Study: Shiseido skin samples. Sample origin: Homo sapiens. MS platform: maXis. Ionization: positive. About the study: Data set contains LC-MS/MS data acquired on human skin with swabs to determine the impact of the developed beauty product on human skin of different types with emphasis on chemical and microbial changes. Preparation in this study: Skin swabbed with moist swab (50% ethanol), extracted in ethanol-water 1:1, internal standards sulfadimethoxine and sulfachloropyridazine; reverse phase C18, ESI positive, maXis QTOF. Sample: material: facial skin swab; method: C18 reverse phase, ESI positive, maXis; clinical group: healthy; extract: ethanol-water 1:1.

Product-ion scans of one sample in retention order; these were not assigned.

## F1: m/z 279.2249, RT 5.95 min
#M/Z,RelativeIntensity
95.085,100
123.124,37
135.117,71
137.151,64
141.094,37
147.082,43
154.935,37
159.115,51
196.139,35
207.056,37
209.152,41
210.160,38
245.112,38
251.078,39

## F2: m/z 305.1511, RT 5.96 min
#M/Z,RelativeIntensity
129.061,34
142.116,56
233.894,75
243.203,55
248.089,97
282.090,83
285.897,71
287.191,83
298.198,82
299.919,100
303.142,55
303.258,69

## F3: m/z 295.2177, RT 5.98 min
#M/Z,RelativeIntensity
93.072,63
149.023,38
168.075,40
183.174,55
188.998,40
233.224,33
235.036,56
252.911,32
259.200,32
274.158,58
277.202,72
285.096,30
293.006,33
293.205,100

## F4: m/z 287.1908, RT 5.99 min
#M/Z,RelativeIntensity
90.975,82
155.139,52
187.923,100
192.171,56
234.933,46
240.910,22
259.182,43
271.226,88

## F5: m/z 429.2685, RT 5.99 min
#M/Z,RelativeIntensity
184.086,55
228.202,63
240.099,63
279.232,65
284.147,56
315.221,65
316.885,100
355.846,60
368.895,74
386.887,60
405.341,81
413.185,60
417.859,59
427.329,67

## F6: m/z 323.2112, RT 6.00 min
#M/Z,RelativeIntensity
101.058,43
174.079,100
233.062,31
242.942,71
277.095,93
281.162,52
305.173,30
307.228,61

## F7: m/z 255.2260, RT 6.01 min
#M/Z,RelativeIntensity
113.142,26
129.091,21
135.113,41
139.112,29
167.144,25
174.977,37
185.899,32
201.115,30
218.922,24
224.146,39
235.947,29
237.234,25
239.150,100
243.945,49

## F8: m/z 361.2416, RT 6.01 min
#M/Z,RelativeIntensity
99.986,25
139.049,24
141.029,22
146.097,26
157.014,28
167.018,25
167.039,27
233.138,26
235.211,27
237.130,22
251.903,26
300.232,24
359.207,43
361.243,100

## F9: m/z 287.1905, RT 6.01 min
#M/Z,RelativeIntensity
97.099,51
166.995,74
183.028,81
211.878,43
219.052,69
227.191,52
229.105,59
240.252,39
254.147,90
263.233,29
271.223,100
274.138,81
277.192,55
278.922,68

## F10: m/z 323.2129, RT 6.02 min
#M/Z,RelativeIntensity
173.136,33
269.031,15
277.091,19
286.101,28
287.197,100
289.212,24
290.911,47
292.982,25
293.011,16
304.183,19
304.904,20
306.872,21
320.914,25
321.239,71

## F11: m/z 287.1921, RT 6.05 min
#M/Z,RelativeIntensity
85.102,38
109.100,34
185.150,37
197.186,70
202.102,42
221.089,43
226.137,42
233.074,29
240.235,18
242.914,46
245.100,31
249.252,25
269.141,20
271.226,100

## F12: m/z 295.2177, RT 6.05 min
#M/Z,RelativeIntensity
90.975,7
91.056,8
105.070,8
163.149,8
243.217,7
263.070,6
263.913,7
270.887,10
271.061,8
277.223,13
278.201,6
279.272,6
293.204,13
295.221,100

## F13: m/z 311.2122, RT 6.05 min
#M/Z,RelativeIntensity
155.108,7
225.064,5
229.882,3
234.882,7
247.205,8
275.150,4
282.079,7
289.160,6
309.126,3
309.224,8
309.354,2
311.216,100

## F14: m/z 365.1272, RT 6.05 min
#M/Z,RelativeIntensity
75.044,83
85.066,70
149.126,77
209.050,59
232.050,59
263.079,100
265.099,67
286.031,73
295.035,61
325.171,54
338.873,82
363.042,51
363.251,73
363.289,51

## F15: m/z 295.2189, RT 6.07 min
#M/Z,RelativeIntensity
99.078,31
113.093,50
147.119,23
151.117,25
168.101,25
207.136,23
210.144,30
235.178,20
239.092,20
241.191,22
273.131,31
277.211,100
279.234,24
293.238,51

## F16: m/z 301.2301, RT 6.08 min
#M/Z,RelativeIntensity
81.073,11
93.069,12
97.099,16
109.100,12
110.099,9
111.083,10
119.087,9
121.099,18
135.116,15
191.178,72
209.187,100
227.198,37
283.225,62
284.228,9

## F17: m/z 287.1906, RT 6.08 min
#M/Z,RelativeIntensity
90.093,49
95.083,58
115.077,57
179.177,37
191.174,52
263.061,63
264.048,45
267.302,16
268.903,32
270.933,36
271.163,43
271.223,100

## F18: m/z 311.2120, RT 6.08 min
#M/Z,RelativeIntensity
149.135,75
207.072,66
234.172,63
267.255,25
274.166,51
283.835,29
300.173,100
301.094,43
301.166,45
309.214,29

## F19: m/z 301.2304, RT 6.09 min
#M/Z,RelativeIntensity
93.077,11
95.084,18
97.065,11
107.084,19
109.102,18
111.116,13
121.105,13
135.113,22
191.176,76
209.188,100
227.199,23
283.172,17
283.225,52
284.231,13

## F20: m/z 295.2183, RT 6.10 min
#M/Z,RelativeIntensity
92.062,24
95.049,48
151.111,23
157.120,37
161.134,30
173.132,23
177.122,29
210.145,73
210.917,27
226.962,28
277.187,27
277.217,100
277.938,24
295.218,22

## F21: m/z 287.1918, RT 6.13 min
#M/Z,RelativeIntensity
76.040,71
185.164,40
211.203,100
215.016,53
251.201,62
256.207,49
259.201,69
269.064,36
269.141,37
276.929,68
283.766,28

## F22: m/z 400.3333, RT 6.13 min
#M/Z,RelativeIntensity
85.025,45
119.083,38
161.126,38
195.129,33
199.070,40
211.071,41
265.072,32
270.001,31
281.087,42
296.292,31
321.821,32
341.268,100
374.238,34
386.730,50

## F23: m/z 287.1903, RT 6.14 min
#M/Z,RelativeIntensity
95.082,93
157.121,95
158.963,91
171.175,68
179.183,22
195.169,65
196.899,75
203.019,100
211.202,87
244.143,80
269.017,69
269.142,63
285.244,66

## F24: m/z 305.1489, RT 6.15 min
#M/Z,RelativeIntensity
175.104,54
209.079,52
251.130,28
265.130,66
270.245,48
270.911,67
275.150,94
286.267,60
287.145,52
289.060,100
293.163,64
301.704,20
303.142,67
303.288,9

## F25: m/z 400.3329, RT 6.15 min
#M/Z,RelativeIntensity
96.082,13
133.087,10
151.097,25
291.217,15
296.291,20
297.291,10
319.276,27
321.297,10
330.950,11
332.852,12
337.205,11
370.292,10
398.160,9
400.338,100

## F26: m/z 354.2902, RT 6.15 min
#M/Z,RelativeIntensity
96.087,14
112.111,25
123.117,17
214.218,24
240.883,22
242.003,16
255.125,15
267.228,13
273.180,14
296.190,22
308.290,100
331.995,14
337.213,15
347.028,20

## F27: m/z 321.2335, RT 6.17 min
#M/Z,RelativeIntensity
83.087,7
191.142,6
193.946,7
213.183,6
225.940,6
234.204,6
241.939,7
246.865,5
275.157,5
279.936,6
285.054,9
297.996,5
319.230,11
321.236,100

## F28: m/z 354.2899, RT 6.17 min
#M/Z,RelativeIntensity
193.050,25
230.925,44
245.878,27
264.943,31
268.165,41
269.152,27
308.289,100
308.906,60
311.182,27
326.986,26
328.933,34
337.195,57
352.299,36
354.295,54

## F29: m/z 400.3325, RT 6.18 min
#M/Z,RelativeIntensity
149.000,15
239.165,13
263.200,15
267.162,11
281.106,15
296.293,56
299.164,15
311.903,11
311.932,12
313.059,13
323.396,21
364.865,13
377.188,11
400.338,100

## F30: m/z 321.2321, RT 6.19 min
#M/Z,RelativeIntensity
109.115,39
125.131,43
139.006,47
156.076,36
225.939,53
230.054,39
235.986,100
254.077,41
269.914,47
275.156,62
277.100,45
303.232,98
308.156,57
319.224,58

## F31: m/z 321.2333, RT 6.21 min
#M/Z,RelativeIntensity
97.095,4
133.070,3
133.097,3
214.924,3
232.962,3
257.139,3
271.120,3
277.125,3
299.150,3
300.894,3
303.231,4
307.908,3
319.224,15
321.238,100

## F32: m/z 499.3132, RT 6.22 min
#M/Z,RelativeIntensity
133.087,42
173.129,35
174.070,38
178.109,36
227.197,40
243.067,36
321.107,37
337.878,37
383.196,58
387.151,39
414.835,44
433.291,46
468.784,43
497.331,100

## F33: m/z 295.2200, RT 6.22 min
#M/Z,RelativeIntensity
141.115,22
143.107,22
162.123,17
164.208,16
176.972,24
181.066,23
194.904,15
235.179,22
265.150,19
277.221,34
279.241,37
283.167,15
293.158,22
293.211,100

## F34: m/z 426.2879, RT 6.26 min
#M/Z,RelativeIntensity
201.183,63
210.066,90
212.921,74
230.899,93
299.896,100
349.898,68
351.363,73
367.276,65
396.326,68
409.279,69
410.726,74
415.216,75
424.323,85
424.426,79

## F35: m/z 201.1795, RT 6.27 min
#M/Z,RelativeIntensity
89.060,44
95.085,60
97.992,38
101.062,100
103.071,83
116.079,57
129.066,29
157.026,41
183.167,44
189.040,37

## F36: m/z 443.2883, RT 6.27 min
#M/Z,RelativeIntensity
161.125,64
171.098,63
176.121,47
177.111,59
233.066,58
245.147,77
271.132,72
271.924,62
301.887,59
315.201,47
333.099,49
386.229,65
441.241,100
441.765,49

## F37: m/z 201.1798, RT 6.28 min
#M/Z,RelativeIntensity
89.064,4
95.082,10
97.991,18
99.983,14
101.054,16
103.071,10
115.965,12
159.966,5
165.164,13
198.022,6
201.181,100

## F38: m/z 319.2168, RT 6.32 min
#M/Z,RelativeIntensity
83.087,7
160.056,8
175.139,9
187.145,8
193.165,6
205.906,6
223.955,6
287.138,5
293.096,8
297.096,6
301.212,50
317.206,17
317.257,7
319.220,100

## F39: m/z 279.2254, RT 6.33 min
#M/Z,RelativeIntensity
79.048,49
111.121,41
148.959,42
153.086,44
157.128,41
164.113,61
167.106,100
181.116,58
184.942,43
217.194,47
233.066,44
243.208,74
261.215,50
269.921,44

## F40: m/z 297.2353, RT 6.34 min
#M/Z,RelativeIntensity
81.069,35
121.101,44
125.096,23
125.135,27
168.970,21
179.142,30
186.026,20
223.175,20
261.217,33
264.164,23
275.016,25
278.215,22
279.228,100
297.236,20

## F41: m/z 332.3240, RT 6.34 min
#M/Z,RelativeIntensity
91.052,29
95.106,23
107.082,48
167.068,23
173.113,30
197.029,24
205.199,44
240.269,100
297.259,37
301.896,42
308.913,40
313.313,38
313.902,27
329.862,29

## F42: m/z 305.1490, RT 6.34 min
#M/Z,RelativeIntensity
81.070,96
95.085,100
109.104,77
139.109,52
146.990,77
211.205,90
212.204,51
236.902,64
253.082,60
285.180,56
285.244,56
286.253,70
287.246,53
297.897,58

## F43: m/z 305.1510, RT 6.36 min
#M/Z,RelativeIntensity
81.070,82
90.973,62
95.085,82
97.099,95
111.116,77
112.120,73
153.011,73
175.160,77
211.205,94
225.169,72
264.055,65
268.164,100
285.240,87
286.068,56

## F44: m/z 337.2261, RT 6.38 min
#M/Z,RelativeIntensity
97.061,90
207.090,86
219.970,74
277.213,100
316.178,85
318.981,68
335.160,79
335.259,74

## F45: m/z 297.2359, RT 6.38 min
#M/Z,RelativeIntensity
81.068,10
95.076,11
155.112,13
169.161,13
173.128,10
183.135,100
184.137,10
213.877,14
233.223,17
251.234,24
252.241,10
266.934,17
279.232,69
295.164,10

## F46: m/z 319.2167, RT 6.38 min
#M/Z,RelativeIntensity
145.081,42
206.164,27
229.178,30
262.057,25
263.898,45
269.903,50
269.924,63
272.880,36
283.162,40
283.261,33
299.216,44
301.208,100
302.246,30
317.144,42

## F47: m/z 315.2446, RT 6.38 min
#M/Z,RelativeIntensity
135.112,23
151.056,27
153.023,23
163.028,24
223.205,100
227.098,31
243.218,23
275.182,23
279.229,23
291.014,25
296.216,22
298.910,22
299.224,26
307.377,35

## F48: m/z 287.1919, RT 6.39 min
#M/Z,RelativeIntensity
95.083,29
159.046,33
166.988,12
219.076,31
220.880,18
226.917,38
239.235,14
248.140,23
262.940,15
263.842,16
270.146,25
285.236,16
285.326,9
287.194,100

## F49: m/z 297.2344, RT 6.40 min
#M/Z,RelativeIntensity
109.099,21
125.130,8
153.127,30
155.141,8
167.105,8
169.157,10
183.136,23
191.191,12
216.887,8
217.209,8
223.210,9
251.240,11
279.227,100
280.226,10

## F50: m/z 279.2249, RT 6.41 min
#M/Z,RelativeIntensity
101.058,47
107.084,71
109.097,100
123.120,55
149.028,59
149.090,53
151.146,61
200.161,49
205.105,53
221.218,47
233.224,46
242.899,73
261.219,46
277.172,44

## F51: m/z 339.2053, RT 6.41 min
#M/Z,RelativeIntensity
81.073,12
169.159,7
188.953,9
193.001,7
253.125,10
274.995,8
293.865,10
295.188,7
297.179,6
302.167,9
303.179,12
323.248,9
328.837,7
337.232,100

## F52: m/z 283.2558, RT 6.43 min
#M/Z,RelativeIntensity
85.064,43
91.051,34
97.062,32
123.114,31
181.160,38
182.162,43
185.163,36
209.195,29
215.878,31
221.235,30
227.207,46
247.246,48
265.251,100
266.245,57

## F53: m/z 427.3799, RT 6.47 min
#M/Z,RelativeIntensity
324.324,100
325.328,25

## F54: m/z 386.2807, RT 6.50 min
#M/Z,RelativeIntensity
130.050,13
148.059,53
228.180,11
251.066,11
279.206,10
285.170,12
289.172,11
303.182,23
323.242,11
324.325,100
325.226,32
325.331,27
326.241,10
376.704,13

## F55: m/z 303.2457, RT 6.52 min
#M/Z,RelativeIntensity
85.099,10
95.087,11
123.116,7
137.135,7
211.205,100
212.212,11
241.215,7
247.222,12
267.159,8
283.159,8
284.170,8
285.241,92
286.245,16
301.166,13

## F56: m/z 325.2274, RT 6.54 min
#M/Z,RelativeIntensity
201.081,33
219.056,47
255.222,34
256.167,48
263.124,39
277.079,54
283.160,93
284.159,46
289.163,100
302.189,47
303.174,40
303.317,49
308.181,33
323.256,89

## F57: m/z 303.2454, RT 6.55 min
#M/Z,RelativeIntensity
81.082,30
117.066,33
211.230,36
231.137,30
241.216,42
246.995,37
263.196,34
265.149,26
266.912,31
271.157,44
283.156,100
284.155,33
285.275,25
301.164,90

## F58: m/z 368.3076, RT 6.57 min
#M/Z,RelativeIntensity
112.112,23
123.117,4
133.086,4
193.192,4
211.202,5
228.229,21
229.236,4
322.310,100
323.311,22
351.270,3

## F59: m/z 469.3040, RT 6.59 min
#M/Z,RelativeIntensity
97.063,35
126.040,37
205.068,33
233.065,48
238.111,32
255.228,100
255.280,30
256.233,59
259.112,40
267.231,77
331.213,38
351.250,35
355.280,31
384.224,35

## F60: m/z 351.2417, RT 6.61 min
#M/Z,RelativeIntensity
83.083,28
111.082,24
191.145,29
236.096,29
257.186,31
262.239,36
300.867,29
322.171,28
329.207,30
329.751,29
331.298,25
349.181,100
349.272,60
349.719,27

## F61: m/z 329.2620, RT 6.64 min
#M/Z,RelativeIntensity
95.085,46
97.063,51
115.113,64
135.114,97
149.129,48
171.136,56
219.212,60
237.218,55
237.228,65
256.236,52
271.131,52
283.889,42
311.257,100
312.265,77

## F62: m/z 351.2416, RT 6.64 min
#M/Z,RelativeIntensity
145.099,78
151.098,71
201.162,70
235.101,86
305.130,58
305.860,82
309.916,54
321.382,91
327.138,56
330.198,95
331.263,100
335.245,69
349.181,77
349.267,52

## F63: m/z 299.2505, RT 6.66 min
#M/Z,RelativeIntensity
84.088,37
97.098,41
107.083,29
115.079,41
243.230,28
253.251,53
255.152,33
263.236,39
279.887,40
281.264,40
283.172,100
289.682,57
297.188,32
297.246,57

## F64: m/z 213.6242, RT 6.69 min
#M/Z,RelativeIntensity
100.990,18
109.099,20
111.082,27
112.083,18
131.001,65
149.010,100
167.019,70
174.064,16
185.030,23
193.128,21
202.117,76
205.129,12
205.997,12
211.130,48

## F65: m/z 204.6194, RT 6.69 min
#M/Z,RelativeIntensity
100.990,43
105.070,31
112.992,16
120.089,26
121.095,38
130.992,29
135.116,26
137.011,33
149.008,79
149.906,25
153.003,18
167.026,100
185.013,32
193.118,6

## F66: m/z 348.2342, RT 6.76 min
#M/Z,RelativeIntensity
121.100,28
149.011,20
149.129,20
219.206,34
223.049,24
237.224,69
239.147,20
293.181,66
311.192,91
311.255,23
312.184,22
329.195,100
329.270,47
330.204,24

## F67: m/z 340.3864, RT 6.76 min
#M/Z,RelativeIntensity
190.128,53
200.240,43
212.095,69
223.051,58
223.098,58
223.140,72
226.124,48
277.204,44
299.190,100
299.259,54
303.183,43
317.207,39
320.264,43
329.202,64

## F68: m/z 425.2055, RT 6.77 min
#M/Z,RelativeIntensity
87.053,2
97.101,2
143.068,2
175.145,1
193.086,1
207.060,1
277.095,2
281.137,5
347.154,1
365.191,12
366.197,2
369.151,2
423.386,2
425.211,100

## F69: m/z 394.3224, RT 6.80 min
#M/Z,RelativeIntensity
95.085,27
112.106,9
121.101,13
123.082,7
141.122,6
158.115,16
184.169,8
215.889,8
231.935,6
237.215,15
240.155,16
348.324,100
349.327,32
391.746,6

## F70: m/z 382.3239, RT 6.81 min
#M/Z,RelativeIntensity
111.117,23
161.130,26
199.145,17
201.128,24
217.029,22
217.160,21
240.083,26
293.863,22
295.189,17
336.326,100
339.251,19
345.322,25
371.713,20
372.183,20

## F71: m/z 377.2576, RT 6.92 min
#M/Z,RelativeIntensity
160.050,76
174.071,59
194.075,55
195.128,74
214.863,56
225.017,52
242.130,100
257.253,74
258.120,61
293.141,61
303.185,50
315.155,84
375.204,64
375.322,86

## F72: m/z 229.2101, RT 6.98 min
#M/Z,RelativeIntensity
85.099,80
97.112,38
101.060,48
103.076,53
109.098,41
111.081,38
117.089,38
119.063,54
139.115,100
149.131,47
167.021,58
173.153,37
181.972,41
191.161,49

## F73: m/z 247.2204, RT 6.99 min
#M/Z,RelativeIntensity
89.059,5
101.063,6
103.077,4
117.090,5
124.087,4
218.143,5
229.215,100
230.218,20
247.224,63

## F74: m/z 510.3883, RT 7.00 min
#M/Z,RelativeIntensity
133.087,3
255.230,100
256.234,18
281.247,7
493.375,22
494.379,11

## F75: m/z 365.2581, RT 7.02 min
#M/Z,RelativeIntensity
130.998,44
174.073,81
189.033,100
195.081,59
201.016,58
231.154,61
237.220,73
239.063,59
257.125,43
267.113,75
279.222,68
301.148,54
317.172,70
324.154,44

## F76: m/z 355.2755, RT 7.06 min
#M/Z,RelativeIntensity
95.083,16
97.099,22
111.114,16
115.135,16
121.099,26
179.180,22
245.226,100
246.237,16
263.232,71
264.235,17
329.870,14
337.207,14
344.747,14
353.277,15

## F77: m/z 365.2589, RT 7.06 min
#M/Z,RelativeIntensity
121.102,71
136.124,54
161.062,100
205.051,51
218.107,87
219.052,58
227.094,85
236.899,94
277.082,65
289.056,59
321.125,51
325.207,69
363.175,47
363.260,63

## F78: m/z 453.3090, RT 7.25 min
#M/Z,RelativeIntensity
83.084,22
133.084,55
173.085,26
191.172,22
239.147,100
243.118,16
253.158,17
283.257,67
284.259,15
295.273,18
322.185,22
327.189,25
365.156,17
435.353,17

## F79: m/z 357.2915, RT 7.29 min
#M/Z,RelativeIntensity
113.136,14
125.099,21
135.117,40
140.117,13
247.242,41
265.252,65
266.254,22
283.254,25
318.200,13
319.197,13
336.179,14
339.287,87
355.258,100
357.296,28

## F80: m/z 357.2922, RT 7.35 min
#M/Z,RelativeIntensity
95.084,14
109.098,8
121.099,13
135.116,16
163.148,6
165.164,8
247.240,41
248.246,14
265.251,100
266.258,19
283.261,13
339.288,58
340.289,15
357.297,25

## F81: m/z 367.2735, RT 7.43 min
#M/Z,RelativeIntensity
109.102,17
124.039,18
152.061,16
204.025,17
209.083,19
217.035,24
225.065,17
235.048,17
252.046,13
307.194,17
325.206,17
325.358,16
343.180,100
355.212,17

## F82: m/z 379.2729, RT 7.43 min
#M/Z,RelativeIntensity
165.032,35
197.130,34
201.003,35
231.108,42
247.099,33
324.795,27
338.203,33
339.166,22
339.230,35
340.170,38
353.177,37
355.179,71
355.214,100
359.877,33

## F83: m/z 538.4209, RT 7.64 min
#M/Z,RelativeIntensity
89.057,7
180.914,6
264.241,6
278.208,6
283.259,100
284.263,28
297.308,7
333.173,5
337.230,6
359.224,6
477.313,6
521.414,14
522.397,6
536.435,13

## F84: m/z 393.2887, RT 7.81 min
#M/Z,RelativeIntensity
90.977,24
170.999,87
188.980,95
200.123,85
203.137,95
240.145,83
278.924,31
289.206,62
345.860,39
353.281,100
354.346,62
368.195,75
388.912,29
390.441,31

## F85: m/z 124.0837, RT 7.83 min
#M/Z,RelativeIntensity
116.670,2
124.085,100

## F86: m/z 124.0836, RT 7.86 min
#M/Z,RelativeIntensity
107.060,18
124.085,100

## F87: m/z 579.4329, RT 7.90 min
#M/Z,RelativeIntensity
89.059,6
95.083,7
245.037,7
278.248,7
297.281,8
298.277,8
311.293,100
312.295,24
443.377,7
529.341,7
537.667,6
576.299,6
576.386,7
579.440,12

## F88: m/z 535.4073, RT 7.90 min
#M/Z,RelativeIntensity
129.056,9
133.087,15
147.098,14
164.102,13
175.031,11
297.276,50
298.288,26
311.291,100
311.369,10
312.296,31
481.806,10
533.352,14
533.396,11
533.667,14

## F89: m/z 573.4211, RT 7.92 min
#M/Z,RelativeIntensity
91.057,13
267.279,12
293.154,10
345.162,9
387.374,16
479.243,13
519.171,11
537.003,11
538.800,10
554.651,12
570.374,11
570.402,16
570.457,12
571.407,100

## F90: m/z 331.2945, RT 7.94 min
#M/Z,RelativeIntensity
117.074,34
218.863,29
258.868,22
263.082,17
280.870,5
301.255,12
313.888,26
331.298,100

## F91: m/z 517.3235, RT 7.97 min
#M/Z,RelativeIntensity
161.125,88
177.111,69
210.015,90
254.917,66
265.134,94
311.294,93
323.285,68
328.200,69
417.071,31
432.879,90
506.844,100
508.000,90
514.343,61
515.374,60
